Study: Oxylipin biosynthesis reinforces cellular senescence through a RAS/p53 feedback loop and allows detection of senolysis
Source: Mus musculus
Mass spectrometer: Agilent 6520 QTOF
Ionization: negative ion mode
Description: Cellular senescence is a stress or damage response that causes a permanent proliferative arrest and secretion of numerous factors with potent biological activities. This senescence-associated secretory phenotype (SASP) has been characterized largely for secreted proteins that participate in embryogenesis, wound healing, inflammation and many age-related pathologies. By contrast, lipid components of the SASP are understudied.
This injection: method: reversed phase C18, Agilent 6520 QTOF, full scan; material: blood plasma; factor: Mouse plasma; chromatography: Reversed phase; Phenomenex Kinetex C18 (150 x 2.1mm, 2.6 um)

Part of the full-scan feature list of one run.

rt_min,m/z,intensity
26.36,174.967,1.9e3
26.36,111.079,1.4e3
26.36,123.045,1.1e3
26.36,183.065,8.5e2
26.36,151.108,8.3e2
26.36,326.315,8.2e2
26.36,135.045,7.7e2
26.38,706.632,1.5e3
26.38,943.382,1.5e3
26.38,969.654,8.9e2
26.38,865.628,8.8e2
26.38,257.233,7.4e2
26.40,607.496,1.1e3
26.40,479.401,1.0e3
26.40,209.188,8.3e2
26.40,181.085,7.9e2
26.41,329.283,1.5e3
26.41,131.069,1.4e3
26.41,184.177,1.4e3
26.41,167.140,1.2e3
26.41,841.967,1.1e3
26.41,131.035,8.6e2
26.41,118.059,7.6e2
26.43,432.143,1.9e3
26.43,459.328,1.6e3
26.43,797.430,1.6e3
26.43,390.310,1.6e3
26.43,777.614,1.1e3
26.43,625.464,1.0e3
26.43,483.293,9.1e2
26.43,661.535,8.2e2
26.45,223.027,1.4e3
26.45,241.212,9.2e2
26.46,125.095,1.8e3
26.46,89.025,1.4e3
26.46,577.492,1.2e3
26.46,730.592,1.0e3
26.46,782.540,7.6e2
26.48,656.427,2.4e3
26.48,444.250,2.4e3
